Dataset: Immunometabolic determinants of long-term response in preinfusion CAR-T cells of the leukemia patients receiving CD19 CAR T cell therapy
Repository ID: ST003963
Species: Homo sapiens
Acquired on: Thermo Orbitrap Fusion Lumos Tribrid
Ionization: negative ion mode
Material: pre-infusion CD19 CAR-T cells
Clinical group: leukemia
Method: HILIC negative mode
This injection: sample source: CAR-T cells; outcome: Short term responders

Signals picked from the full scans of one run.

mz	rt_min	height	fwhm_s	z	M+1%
157.971	7.31	5.3e4	27	-	-
91.030	7.31	1.5e5	5	-	-
141.011	7.31	1.2e5	3	-	-
72.993	7.32	1.6e5	4	-	-
257.028	7.32	8.3e4	10	-	-
300.992	7.32	7.0e4	6	-	-
175.025	7.32	3.1e4	5	-	-
440.949	7.33	1.1e5	24	-	-
115.051	7.33	8.0e4	14	-	-
94.981	7.34	2.1e5	3	-	-
522.898	7.34	4.5e4	24	-	-
197.055	7.34	3.9e4	9	-	-
333.074	7.36	5.3e4	6	-	-
248.973	7.37	2.7e5	130	-	-
116.025	7.37	1.9e5	3	-	-
202.047	7.37	7.9e4	4	-	-
135.030	7.37	5.1e4	7	-	-
259.073	7.37	3.9e4	6	-	-
196.025	7.37	2.9e4	18	-	-
111.020	7.38	2.9e5	11	-	-
143.071	7.38	1.0e5	3	-	-
79.957	7.38	9.4e4	6	-	-
661.179	7.38	5.4e4	3	-	-
579.175	7.38	5.3e4	4	-	-
202.472	7.38	5.3e4	3	-	-
211.075	7.38	3.9e4	5	-	-
295.050	7.39	2.8e5	6	1	10
411.057	7.39	1.7e5	4	1	19
202.058	7.39	1.4e5	7	-	-
122.976	7.39	7.9e4	13	-	-
235.076	7.39	7.0e4	5	-	-
287.052	7.39	6.0e4	9	-	-
335.089	7.39	5.3e4	4	-	-
489.034	7.39	5.2e4	4	-	-
453.103	7.39	4.8e4	4	-	-
399.081	7.39	2.6e4	2	-	-
93.009	7.39	6.7e4	108	-	-
519.013	7.39	2.8e4	5	-	-
129.056	7.40	1.6e5	10	1	6
202.055	7.40	6.8e4	8	-	-
113.989	7.40	4.3e4	93	-	-
154.015	7.40	2.7e4	104	-	-
116.025	7.41	1.9e5	14	-	-
91.030	7.41	1.4e5	6	-	-
116.972	7.41	1.4e5	5	-	-
141.010	7.41	8.8e4	12	-	-
176.929	7.41	3.2e4	36	-	-
125.043	7.44	4.1e4	9	-	-
578.838	7.44	2.7e4	22	1	42
358.946	7.45	1.9e5	28	1	13
116.972	7.45	1.4e5	24	-	-
440.895	7.45	7.3e4	21	-	-
202.049	7.45	5.2e4	5	-	-
518.872	7.45	3.4e4	18	-	-
115.040	7.46	1.9e5	12	-	-
358.892	7.46	9.6e4	24	-	-
194.940	7.46	6.1e4	62	-	-
500.916	7.46	6.0e4	22	-	-
418.967	7.46	5.5e4	27	-	-
478.934	7.46	4.0e4	30	-	-
121.944	7.46	2.7e4	32	-	-
119.947	7.47	7.2e4	28	-	-
442.949	7.47	3.0e4	33	-	-
108.013	7.47	5.5e4	5	-	-
190.016	7.47	5.1e4	5	-	-
276.943	7.49	1.4e5	41	-	-
91.030	7.49	1.4e5	3	-	-
202.043	7.49	3.1e4	5	-	-
95.025	7.50	1.2e5	45	-	-
436.869	7.52	3.8e4	20	-	-
141.020	7.55	1.2e5	4	-	-
141.022	7.55	9.9e4	11	-	-
202.475	7.55	7.0e4	4	-	-
178.293	7.55	3.3e4	9	-	-
556.856	7.55	2.8e4	29	-	-
112.988	7.55	2.6e4	3	-	-
202.089	7.56	1.8e5	4	-	-
418.913	7.56	1.2e5	30	-	-
199.023	7.56	5.1e4	7	-	-
496.835	7.56	4.5e4	28	-	-
133.014	7.56	1.7e5	3	-	-
91.030	7.56	1.4e5	4	-	-
257.028	7.56	1.1e5	3	-	-
175.025	7.56	1.1e5	4	-	-
336.964	7.56	1.0e5	33	-	-
99.009	7.56	1.0e5	12	-	-
139.001	7.56	6.1e4	2	-	-
279.010	7.56	5.1e4	4	-	-
236.999	7.56	3.2e4	4	-	-
200.987	7.56	2.9e4	3	-	-
123.009	7.56	2.8e4	15	-	-
227.067	7.56	2.6e4	16	-	-
92.975	7.57	3.4e4	106	-	-
360.946	7.58	5.0e4	35	-	-
336.910	7.59	1.8e5	33	1	19
396.931	7.59	1.2e5	33	-	-
496.890	7.60	4.2e4	26	-	-
167.021	7.60	3.3e4	4	-	-
91.030	7.61	1.4e5	3	-	-
88.040	7.62	1.2e5	5	-	-
236.953	7.62	5.4e4	70	-	-
130.051	7.63	1.1e5	11	-	-
202.055	7.63	7.5e4	7	-	-
212.054	7.63	4.5e4	10	-	-
170.043	7.64	5.8e4	8	-	-
396.876	7.65	6.8e4	66	-	-
145.062	7.65	5.1e4	11	-	-
116.025	7.67	2.0e5	18	-	-
91.030	7.68	1.4e5	9	-	-
103.004	7.68	1.3e5	3	-	-
558.856	7.68	2.6e4	26	-	-
257.028	7.69	1.1e5	3	-	-
212.065	7.69	3.7e4	7	-	-
141.022	7.70	8.4e4	6	-	-
186.089	7.70	4.4e4	9	-	-
250.981	7.71	2.1e5	67	-	-
121.030	7.71	1.4e5	3	-	-
92.928	7.71	1.1e5	2	-	-
94.925	7.71	6.7e4	2	-	-
397.931	7.72	2.6e4	29	-	-
475.854	7.72	2.6e4	28	-	-
202.058	7.74	8.7e4	4	-	-
278.997	7.76	7.5e4	67	-	-
438.923	7.76	4.8e4	43	-	-
172.964	7.77	2.8e4	5	-	-
129.056	7.80	1.6e5	23	-	-
398.931	7.80	6.4e4	61	-	-
498.890	7.80	2.6e4	43	-	-
193.065	7.80	2.6e5	4	1	6
94.981	7.80	2.5e5	32	-	-
118.051	7.80	2.0e5	2	-	-
414.887	7.80	1.0e5	67	-	-
202.100	7.80	8.8e4	3	-	-
474.854	7.80	7.7e4	62	-	-
252.978	7.80	7.5e4	65	-	-
141.023	7.80	7.1e4	6	-	-
250.145	7.80	4.2e4	68	-	-
534.820	7.81	2.8e4	33	-	-
286.951	7.82	4.6e4	63	-	-
356.920	7.82	4.4e4	21	-	-
202.109	7.84	3.3e4	5	-	-
91.030	7.85	1.4e5	8	-	-
175.025	7.85	1.3e5	3	-	-
139.001	7.85	6.6e4	3	-	-
215.017	7.85	3.1e4	5	-	-
349.072	7.87	1.6e5	28	-	-
194.906	7.87	5.4e4	74	-	-
453.123	7.87	4.3e4	27	-	-
516.810	7.87	4.2e4	25	-	-
476.908	7.87	3.3e4	43	-	-
358.975	7.87	3.1e4	50	-	-
203.028	7.87	3.1e4	6	-	-
200.055	7.88	1.4e5	8	-	-
430.157	7.88	4.2e4	9	-	-
202.058	7.89	2.4e5	4	-	-
292.016	7.89	1.4e5	10	-	-
369.994	7.89	3.6e4	8	-	-
172.036	7.90	1.4e5	7	-	-
99.009	7.91	8.8e4	12	-	-
88.004	7.92	2.3e5	20	-	-
178.292	7.92	4.7e4	6	-	-
116.025	7.93	1.9e5	13	-	-
129.056	7.93	1.9e5	24	-	-
460.167	7.93	1.9e5	7	1	22
91.030	7.93	1.5e5	9	-	-
201.683	7.93	7.6e4	15	-	-
151.040	7.94	2.9e4	99	-	-
152.035	7.95	3.0e4	102	-	-
202.061	7.96	2.8e5	9	-	-
371.119	7.96	1.9e5	27	1	19
202.045	7.96	1.0e5	4	-	-
505.115	7.96	1.0e5	8	1	17
288.996	7.96	9.6e4	66	-	-
401.076	7.96	8.0e4	7	-	-
202.109	7.96	6.4e4	3	-	-
201.352	7.96	6.3e4	4	-	-
202.809	7.96	5.9e4	6	-	-
89.814	7.96	4.5e4	11	-	-
455.102	7.96	3.2e4	6	-	-
177.021	7.96	3.0e4	18	-	-
483.133	7.97	2.9e5	8	1	19
202.053	7.97	1.1e5	6	-	-
141.010	7.97	2.9e4	8	-	-
202.099	7.98	9.6e4	10	-	-
201.683	7.98	7.9e4	3	-	-
461.043	7.98	6.6e4	8	-	-
439.086	7.98	5.0e4	8	-	-
417.125	7.98	4.4e4	7	-	-
141.024	7.98	3.7e4	3	-	-
565.136	7.98	3.6e4	8	-	-
459.135	7.98	3.3e4	4	-	-
374.094	7.98	1.5e5	27	1	13
415.109	7.98	5.5e4	7	-	-
683.226	7.98	5.1e4	6	-	-
286.000	7.98	4.1e4	51	-	-
202.113	7.98	3.7e4	7	-	-
543.045	7.98	3.1e4	6	-	-
587.118	7.98	2.6e4	6	-	-
124.122	7.99	3.0e5	5	-	-
202.102	7.99	7.5e4	5	-	-
